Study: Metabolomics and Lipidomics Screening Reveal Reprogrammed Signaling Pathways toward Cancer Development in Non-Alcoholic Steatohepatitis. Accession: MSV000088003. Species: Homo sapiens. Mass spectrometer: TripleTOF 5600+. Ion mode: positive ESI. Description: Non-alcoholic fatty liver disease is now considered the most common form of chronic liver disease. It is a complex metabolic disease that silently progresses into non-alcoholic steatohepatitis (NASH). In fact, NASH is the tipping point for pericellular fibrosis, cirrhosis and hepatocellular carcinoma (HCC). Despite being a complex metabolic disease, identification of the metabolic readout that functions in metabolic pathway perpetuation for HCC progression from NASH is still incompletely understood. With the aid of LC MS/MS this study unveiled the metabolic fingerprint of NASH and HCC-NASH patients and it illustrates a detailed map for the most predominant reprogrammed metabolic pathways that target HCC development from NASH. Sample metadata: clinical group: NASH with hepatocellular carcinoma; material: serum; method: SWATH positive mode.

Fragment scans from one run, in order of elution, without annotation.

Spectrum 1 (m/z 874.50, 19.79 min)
(551.502 269), (562.314 294), (577.505 275), (599.517 291), (600.504 348), (604.537 305), (627.531 252), (629.547 251), (643.581 245), (850.565 334), (851.470 402), (852.491 336), (855.395 346), (855.573 550), (856.580 579), (857.544 644), (858.012 242), (860.062 243), (860.533 485), (861.008 550), (861.579 243), (862.563 364), (864.616 1000), (864.825 337), (866.574 295), (866.616 282), (867.448 284), (868.517 433), (868.980 242), (869.588 706), (870.069 554), (870.541 377), (872.528 296), (872.585 242)

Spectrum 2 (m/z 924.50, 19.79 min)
(307.259 403), (546.345 419), (562.327 459), (627.529 576), (629.548 500), (662.409 330), (692.377 414), (694.381 396), (808.291 570), (901.518 495), (902.539 430), (903.570 557), (904.827 343), (905.388 343), (905.540 820), (906.216 429), (906.559 365), (907.288 430), (908.253 474), (909.334 520), (909.586 324), (910.513 628), (911.427 389), (912.511 605), (913.552 912), (914.116 691), (914.596 584), (917.523 347), (919.562 629), (920.481 521), (921.993 1000), (922.555 677), (922.645 347)

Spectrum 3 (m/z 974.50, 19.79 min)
(298.348 363), (501.296 420), (502.307 292), (503.308 375), (519.170 396), (523.302 331), (524.369 364), (529.342 350), (562.325 1000), (563.332 498), (571.317 309), (589.343 281), (680.385 360), (832.336 374), (906.199 303), (918.145 373), (950.691 445), (951.546 356), (952.572 400), (955.560 311), (956.544 336), (957.390 401), (957.521 336), (957.636 918), (958.108 535), (958.594 536), (960.114 535), (960.670 337), (961.620 359), (963.509 338), (963.631 338), (964.532 402), (966.712 359), (967.410 313), (967.654 292), (970.576 651)

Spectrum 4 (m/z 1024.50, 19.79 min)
(505.359 265), (524.382 305), (527.272 407), (545.326 274), (546.351 328), (547.258 278), (547.346 343), (562.334 1000), (563.208 314), (563.316 298), (741.530 280), (976.129 412), (1000.570 652), (1000.714 278), (1001.562 372), (1001.634 584), (1002.652 372), (1005.648 279), (1006.086 326), (1006.611 281), (1008.649 419), (1008.864 493), (1009.565 419), (1010.122 466), (1010.580 420), (1010.715 678), (1012.430 353), (1012.593 327), (1013.481 282), (1013.662 467), (1015.585 421), (1017.628 423), (1018.551 282), (1021.586 542), (1021.660 400), (1022.588 469)

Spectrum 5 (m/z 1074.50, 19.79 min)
(298.348 516), (546.349 428), (562.326 996), (563.214 435), (563.331 455), (1042.596 505), (1051.585 878), (1052.659 283), (1054.751 341), (1055.752 508), (1056.626 339), (1057.487 678), (1058.038 396), (1058.620 826), (1059.554 735), (1060.599 340), (1061.523 680), (1061.667 1000), (1062.669 514), (1063.567 283), (1063.768 737), (1064.433 283), (1064.511 283), (1064.680 681), (1065.608 737), (1066.664 284), (1066.886 284), (1067.624 852), (1067.916 314), (1068.213 344), (1068.575 284), (1068.972 430), (1069.613 512), (1069.692 568), (1070.607 341), (1071.527 455)

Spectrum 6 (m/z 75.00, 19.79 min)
(53.001 112), (53.038 57), (59.050 1000), (60.049 80), (61.029 68), (65.039 45), (69.046 138), (70.065 43), (72.082 57)

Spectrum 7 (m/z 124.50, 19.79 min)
(51.022 65), (57.051 45), (57.071 43), (58.064 591), (59.048 465), (59.070 134), (61.028 41), (65.038 430), (70.063 44), (72.080 204), (73.063 200), (77.037 159), (78.034 57), (79.054 114), (80.048 61), (81.071 41), (91.054 116), (93.035 69), (93.056 98), (97.066 56), (103.054 65), (106.062 66), (107.067 101), (108.081 110), (109.011 134), (109.077 86), (114.090 40), (115.049 74), (116.069 40), (118.085 1000), (119.086 79), (120.073 66), (121.028 333), (121.095 49), (122.095 191)

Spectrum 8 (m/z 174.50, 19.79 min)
(57.068 71), (59.047 65), (65.037 105), (73.063 114), (77.038 97), (79.054 68), (91.052 111), (93.061 98), (102.088 89), (105.068 67), (107.047 114), (115.053 119), (119.082 68), (121.028 100), (129.070 83), (131.077 74), (133.065 95), (134.072 65), (135.042 181), (135.097 76), (149.022 558), (150.023 111), (150.118 69), (151.109 69), (152.055 73), (152.144 81), (153.080 73), (156.084 99), (157.079 74), (158.093 141), (158.152 1000), (162.108 122), (163.031 120), (163.122 68), (171.146 66), (172.103 89)

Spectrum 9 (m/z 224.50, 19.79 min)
(55.053 107), (81.070 107), (91.053 170), (93.067 93), (95.084 114), (105.067 107), (107.083 98), (117.068 102), (119.087 130), (121.027 164), (121.100 186), (129.066 107), (145.100 126), (149.021 1000), (150.023 109), (157.091 93), (159.066 275), (163.146 133), (173.080 101), (177.051 103), (181.103 93), (193.156 96), (199.108 95), (203.061 109), (203.145 130), (205.156 750), (206.160 136), (207.154 143), (209.105 111), (214.088 102), (217.106 260), (219.172 205), (220.183 317), (221.116 103), (222.118 110), (222.155 103)

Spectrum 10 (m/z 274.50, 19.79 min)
(74.096 58), (149.023 1000), (150.026 113), (205.084 71), (256.300 50)

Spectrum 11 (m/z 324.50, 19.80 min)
(91.055 328), (107.085 194), (109.101 197), (112.896 307), (114.893 197), (133.095 176), (147.081 495), (149.024 191), (186.222 317), (187.122 202), (237.152 209), (249.184 188), (257.168 179), (277.220 367), (279.234 261), (281.249 521), (283.268 222), (295.233 220), (297.238 206), (300.356 1000), (301.140 647), (301.361 174), (304.303 769), (307.264 175), (310.313 247), (311.176 247), (312.328 233), (313.254 211), (317.116 974), (317.215 221), (318.119 229), (318.297 185), (319.224 293), (319.268 236), (321.246 444), (322.251 216)

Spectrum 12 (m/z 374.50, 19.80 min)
(112.896 188), (129.054 192), (133.088 211), (135.117 171), (145.096 209), (149.023 1000), (163.074 249), (225.098 178), (227.128 425), (235.174 207), (293.239 180), (299.162 194), (301.244 174), (313.261 177), (329.252 273), (331.264 480), (335.284 188), (337.273 173), (347.265 181), (349.271 380), (350.289 298), (351.254 188), (352.285 155), (353.277 199), (355.274 373), (356.282 172), (357.285 251), (358.371 739), (360.342 156), (363.315 208), (365.161 242), (366.276 254), (370.299 267), (371.100 204), (371.298 318), (372.302 226)

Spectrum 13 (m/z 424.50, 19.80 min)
(133.091 460), (161.130 361), (221.154 337), (271.154 749), (345.277 315), (347.310 710), (357.278 340), (369.293 464), (375.312 461), (383.291 352), (385.310 452), (387.322 861), (389.339 610), (390.345 343), (391.287 726), (393.302 421), (397.295 1000), (401.300 672), (402.351 304), (403.225 471), (403.316 869), (405.237 478), (405.337 709), (406.274 638), (407.321 610), (409.295 742), (411.321 599), (412.320 403), (413.264 336), (413.338 606), (414.328 663), (415.295 462), (417.302 323), (419.310 818), (421.326 758), (422.330 333)

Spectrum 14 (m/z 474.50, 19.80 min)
(133.084 310), (223.168 396), (279.230 359), (295.222 227), (315.177 385), (341.015 406), (385.309 229), (387.326 229), (401.327 231), (403.328 322), (409.314 273), (411.325 286), (413.338 454), (421.331 252), (427.320 502), (429.087 398), (429.329 701), (431.346 507), (441.317 761), (445.119 415), (445.328 835), (446.338 244), (447.341 714), (449.357 473), (451.339 343), (457.236 306), (458.343 608), (459.337 518), (461.321 558), (462.332 242), (463.340 1000), (464.338 488), (465.352 808), (466.354 255), (467.359 318), (471.330 257)

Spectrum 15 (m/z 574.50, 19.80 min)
(133.082 100), (184.072 109), (279.229 114), (291.232 83), (307.262 72), (502.411 73), (503.251 200), (519.403 241), (520.405 73), (525.247 111), (550.383 266), (550.624 345), (551.375 354), (551.627 149), (552.369 122), (555.342 124), (558.393 76), (559.394 150), (559.469 255), (560.471 73), (561.306 175), (561.379 115), (561.479 150), (562.326 990), (563.215 174), (563.326 380), (564.324 145), (565.338 145), (567.328 1000), (568.328 440), (569.325 237), (569.429 89), (571.342 256), (572.356 155)

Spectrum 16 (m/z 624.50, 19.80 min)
(133.085 111), (184.074 202), (221.085 87), (307.267 110), (355.070 365), (356.074 111), (601.481 129), (602.426 128), (603.407 126), (605.345 86), (605.444 79), (607.368 84), (607.456 119), (608.398 91), (609.457 131), (610.185 504), (610.435 87), (611.186 438), (611.358 1000), (612.188 197), (612.356 403), (613.193 179), (613.354 350), (614.356 88), (614.459 92), (615.430 506), (616.178 124), (616.438 150), (617.443 530), (618.448 302), (619.409 103), (619.480 458), (620.387 78), (620.498 160), (621.403 211), (622.431 156)

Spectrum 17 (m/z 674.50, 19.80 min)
(157.121 134), (184.073 69), (215.162 61), (483.367 85), (511.398 105), (512.398 44), (539.428 52), (639.468 124), (640.464 56), (653.429 65), (655.389 262), (656.382 54), (656.497 1000), (657.501 399), (658.501 157), (659.404 53), (661.443 165), (662.430 40), (663.432 71), (664.442 50), (666.467 67), (671.465 48)

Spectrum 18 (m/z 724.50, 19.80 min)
(184.072 919), (185.076 64), (307.261 63), (579.233 54), (682.450 86), (700.409 69), (700.524 52), (701.409 135), (701.563 79), (702.363 50), (702.550 106), (703.441 76), (703.575 1000), (704.417 54), (704.577 559), (705.474 130), (705.585 174), (707.432 54), (708.498 66), (710.581 50), (712.075 66), (715.456 70), (716.520 80), (717.579 78), (718.590 78), (719.416 61), (720.430 68), (720.552 68), (721.403 70), (722.381 53), (722.511 226), (724.494 119)

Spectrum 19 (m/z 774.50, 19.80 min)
(133.088 226), (184.074 1000), (307.268 245), (309.281 195), (577.482 285), (591.363 245), (751.491 247), (751.597 169), (752.524 389), (753.492 383), (753.651 276), (754.496 240), (755.311 169), (755.536 326), (756.556 749), (757.557 419), (758.217 368), (758.563 376), (758.621 177), (759.215 249), (759.505 299), (759.578 214), (760.001 220), (760.229 271), (760.512 171), (763.446 228), (766.537 707), (767.535 715), (768.493 243), (769.524 292), (770.499 250), (770.994 199), (771.480 171), (772.988 207)

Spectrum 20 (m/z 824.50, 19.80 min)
(133.087 220), (184.073 463), (307.264 345), (309.272 195), (562.329 256), (802.452 427), (802.566 356), (803.530 584), (804.015 418), (804.550 599), (805.026 218), (805.641 209), (806.569 699), (807.581 393), (808.548 322), (810.556 665), (810.693 226), (811.522 341), (811.568 245), (814.485 237), (814.559 263), (816.541 228), (817.047 437), (817.548 289), (818.509 457), (819.561 211), (820.609 1000), (821.600 459), (822.539 281), (822.599 203)

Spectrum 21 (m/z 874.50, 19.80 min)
(307.260 258), (577.517 395), (604.526 211), (627.526 227), (644.463 351), (657.468 210), (790.320 217), (852.505 403), (853.510 226), (853.608 215), (854.556 581), (855.552 1000), (856.545 682), (857.523 355), (858.016 518), (858.548 355), (858.993 368), (859.523 342), (860.437 278), (861.545 328), (864.629 532), (865.604 419), (866.536 280), (867.544 471), (868.956 216), (869.566 982), (870.075 599), (870.553 510), (872.025 357), (872.548 281)

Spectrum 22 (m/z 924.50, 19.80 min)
(307.256 360), (562.325 286), (563.200 402), (627.535 391), (692.376 281), (694.379 316), (752.329 439), (820.519 228), (866.248 276), (868.264 290), (870.259 262), (888.234 266), (900.547 359), (901.390 266), (901.538 453), (902.038 497), (902.533 254), (903.342 242), (904.559 254), (904.810 282), (905.551 268), (905.619 240), (906.532 307), (906.669 335), (907.525 241), (907.811 320), (910.606 363), (912.508 311), (912.999 268), (913.588 1000), (914.101 323), (914.576 824), (918.384 310), (919.593 405), (920.644 256), (922.664 325)

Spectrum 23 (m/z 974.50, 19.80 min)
(298.348 402), (470.572 387), (527.259 366), (546.348 500), (547.222 461), (562.331 784), (563.201 489), (563.241 423), (564.321 403), (565.274 464), (676.408 369), (951.688 547), (952.656 496), (953.494 438), (955.638 604), (956.158 384), (956.535 908), (957.052 937), (957.535 469), (957.626 854), (958.645 604), (959.605 604), (960.618 715), (961.252 440), (961.642 550), (962.899 385), (964.526 550), (965.457 525), (966.693 1000), (967.695 554), (969.512 667), (971.955 497), (972.128 497), (972.628 446)

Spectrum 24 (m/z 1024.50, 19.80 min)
(541.258 344), (543.302 309), (547.222 473), (562.316 1000), (563.209 723), (563.339 408), (741.527 380), (940.216 427), (962.212 336), (1000.577 518), (1000.668 419), (1001.087 491), (1001.664 518), (1002.198 343), (1003.552 616), (1004.621 743), (1007.719 496), (1008.502 348), (1008.729 295), (1010.666 472), (1010.727 297), (1011.565 717), (1011.708 298), (1012.608 374), (1012.703 722), (1013.493 547), (1013.565 545), (1015.585 646), (1017.631 671), (1017.825 395), (1018.154 445), (1018.605 445), (1018.659 296), (1021.617 772), (1022.552 346), (1022.758 644)

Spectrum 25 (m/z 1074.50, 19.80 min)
(546.354 427), (562.325 867), (563.200 408), (1051.583 902), (1052.472 281), (1052.766 495), (1053.642 867), (1054.202 310), (1054.550 805), (1054.636 372), (1054.757 500), (1055.339 469), (1055.506 558), (1055.686 373), (1060.552 373), (1061.575 533), (1061.674 559), (1062.342 470), (1062.559 435), (1062.731 562), (1063.631 622), (1063.816 470), (1064.572 469), (1066.355 498), (1066.615 533), (1067.564 499), (1067.731 1000), (1068.672 499), (1068.949 624), (1069.586 811), (1069.992 377), (1070.598 437), (1072.654 722)

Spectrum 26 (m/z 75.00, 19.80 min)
(53.003 165), (56.052 52), (59.050 1000), (60.046 79), (61.031 131), (69.044 146), (70.067 64)

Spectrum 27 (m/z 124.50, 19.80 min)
(55.054 78), (58.064 802), (59.048 575), (59.072 179), (60.047 78), (65.037 529), (67.047 53), (69.067 80), (72.080 203), (73.063 261), (77.039 186), (78.034 48), (79.051 130), (80.025 98), (80.050 66), (81.059 112), (83.085 62), (89.059 56), (91.053 127), (92.054 52), (93.057 93), (94.036 71), (100.076 64), (108.078 52), (109.012 48), (109.074 91), (113.106 68), (114.085 99), (117.063 54), (118.084 1000), (119.031 77), (119.087 86), (121.026 192), (121.061 66), (121.084 76), (122.094 183)

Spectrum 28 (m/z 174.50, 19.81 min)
(57.071 107), (65.039 159), (77.038 126), (79.054 107), (81.070 114), (89.055 90), (91.055 106), (93.068 89), (102.092 93), (105.071 182), (107.050 93), (109.101 109), (117.068 140), (121.030 108), (133.068 227), (135.044 330), (135.110 157), (143.075 95), (149.025 667), (150.029 140), (151.035 87), (152.147 95), (155.075 92), (156.084 100), (157.092 108), (158.097 114), (158.155 1000), (159.098 142), (159.156 109), (160.097 144), (162.115 176), (163.039 181), (163.125 133), (167.079 88), (169.079 88), (170.097 132)

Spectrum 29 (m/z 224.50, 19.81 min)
(55.055 106), (57.070 84), (67.055 80), (69.070 116), (77.038 167), (79.055 109), (91.055 181), (93.070 198), (105.071 109), (112.894 79), (117.073 91), (119.086 116), (121.028 122), (129.067 85), (131.086 78), (133.103 128), (135.081 76), (137.097 74), (141.001 75), (145.102 101), (149.023 1000), (150.027 89), (155.072 85), (157.095 91), (159.066 249), (163.146 84), (177.057 109), (177.127 106), (205.161 793), (206.164 114), (207.163 75), (214.087 79), (217.107 200), (219.175 100), (220.183 232), (222.116 88)

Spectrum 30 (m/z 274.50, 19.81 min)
(57.069 40), (74.096 58), (149.024 1000), (150.027 176), (205.087 74)

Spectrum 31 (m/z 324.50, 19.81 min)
(81.068 281), (91.053 227), (112.893 285), (119.084 190), (121.103 186), (131.084 194), (133.096 266), (147.079 658), (149.021 172), (171.113 184), (179.142 176), (183.101 229), (186.219 347), (207.131 183), (217.190 262), (263.233 205), (278.220 172), (281.242 687), (282.255 276), (283.261 467), (295.219 323), (299.256 333), (299.348 179), (300.350 1000), (301.136 766), (304.298 832), (305.250 181), (305.303 264), (308.240 213), (310.309 249), (312.331 257), (317.113 793), (317.216 175), (318.119 209), (319.223 209), (321.242 556)

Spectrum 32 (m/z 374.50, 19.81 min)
(112.895 234), (135.114 167), (147.114 182), (149.022 1000), (163.074 312), (227.127 501), (241.173 209), (266.998 210), (273.182 215), (279.231 273), (299.164 196), (305.247 203), (311.230 178), (319.260 224), (320.268 175), (325.257 188), (331.262 764), (333.270 294), (343.261 209), (347.260 227), (348.263 255), (349.274 324), (352.291 190), (354.276 179), (355.076 253), (355.268 405), (357.281 231), (358.368 838), (359.367 220), (361.280 187), (363.313 307), (365.204 188), (367.273 171), (368.315 178), (370.300 303), (371.296 310)

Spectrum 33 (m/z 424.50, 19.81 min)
(133.092 274), (149.023 182), (185.118 210), (221.152 342), (223.166 186), (271.150 707), (279.227 176), (347.315 269), (363.319 187), (371.301 222), (373.285 260), (383.296 273), (385.307 361), (387.320 538), (389.337 726), (391.288 354), (397.290 1000), (398.296 176), (399.300 205), (401.320 588), (403.311 643), (404.318 321), (405.238 266), (405.334 310), (406.270 440), (407.279 178), (407.348 257), (409.302 317), (411.326 178), (413.264 339), (413.342 399), (414.336 445), (415.311 245), (419.307 521), (421.264 201), (421.329 288)

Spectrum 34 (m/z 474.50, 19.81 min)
(223.169 363), (279.229 249), (315.181 450), (341.019 369), (349.234 294), (387.323 169), (391.344 206), (403.319 244), (409.310 246), (411.325 238), (413.336 368), (419.323 214), (427.321 350), (429.337 462), (431.354 357), (432.356 204), (433.330 174), (441.321 688), (442.328 171), (445.118 232), (445.333 608), (446.336 169), (447.348 534), (448.350 189), (449.364 358), (457.248 204), (458.349 424), (459.307 398), (461.324 502), (463.338 1000), (464.338 297), (465.354 761), (466.357 173), (467.333 167), (467.367 209), (471.334 190)

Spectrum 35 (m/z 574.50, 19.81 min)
(104.105 92), (133.084 110), (184.071 130), (279.231 135), (307.262 82), (503.246 148), (519.401 181), (533.373 104), (550.385 454), (550.627 346), (551.384 478), (551.626 191), (552.389 131), (553.397 86), (555.344 106), (557.370 127), (559.388 194), (559.466 204), (560.397 100), (560.475 119), (561.316 142), (561.395 87), (561.481 250), (562.324 767), (562.481 83), (563.207 135), (563.331 419), (564.325 183), (564.420 96), (565.337 193), (567.327 1000), (568.332 330), (569.324 204), (569.420 147), (571.339 233), (572.359 125)

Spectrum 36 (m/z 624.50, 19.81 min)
(133.083 129), (184.070 207), (221.083 119), (307.260 145), (355.066 414), (356.069 239), (357.066 116), (601.474 146), (602.395 133), (603.414 127), (604.386 123), (605.375 295), (606.429 102), (607.373 145), (609.376 115), (609.442 167), (610.184 734), (611.181 393), (611.349 1000), (612.184 245), (612.358 319), (613.188 186), (613.334 302), (613.414 107), (614.449 131), (615.428 578), (616.169 101), (616.432 188), (617.447 723), (618.452 247), (619.416 199), (619.475 556), (620.410 94), (620.483 153), (621.408 209), (622.444 149)

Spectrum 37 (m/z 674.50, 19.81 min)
(157.121 133), (184.073 65), (215.165 59), (639.464 152), (653.437 68), (655.382 215), (656.378 59), (656.493 1000), (657.392 57), (657.498 423), (658.493 144), (659.492 40), (661.438 130), (662.433 60), (663.426 79), (665.449 86), (666.472 70)

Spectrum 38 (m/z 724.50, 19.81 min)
(133.086 44), (177.113 48), (184.074 829), (185.079 45), (307.266 71), (682.461 56), (700.408 44), (701.415 124), (701.563 73), (702.408 54), (702.561 51), (703.415 48), (703.575 1000), (704.585 529), (705.154 56), (705.432 76), (705.491 72), (705.592 159), (707.453 48), (709.419 43), (711.420 81), (711.514 42), (714.436 43), (715.467 73), (717.571 101), (718.502 58), (718.581 66), (719.534 42), (722.506 295), (724.495 117)

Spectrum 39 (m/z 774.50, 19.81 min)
(133.089 159), (184.074 1000), (307.268 219), (750.506 169), (751.012 157), (751.586 145), (752.511 213), (753.490 286), (754.478 275), (754.554 183), (755.470 268), (756.555 976), (757.558 379), (758.228 331), (758.571 330), (759.236 275), (759.438 252), (759.495 312), (760.006 171), (760.216 282), (760.509 227), (760.587 196), (761.215 172), (763.365 208), (764.500 233), (765.544 191), (766.534 560), (767.536 597), (768.470 246), (768.529 203), (769.502 369), (770.493 191)

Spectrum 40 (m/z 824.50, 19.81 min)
(133.085 247), (184.073 533), (307.263 379), (551.522 208), (741.526 207), (795.510 224), (802.591 355), (802.936 250), (803.537 865), (804.029 545), (804.560 555), (805.534 313), (805.623 294), (806.561 696), (807.572 729), (808.558 460), (809.500 217), (810.555 541), (811.505 252), (812.514 261), (813.509 313), (814.004 417), (814.491 331), (814.573 384), (816.433 208), (816.574 270), (817.005 243), (817.523 402), (818.508 718), (818.622 217), (819.406 226), (819.491 227), (820.529 273), (820.595 1000), (821.583 332), (822.553 228)
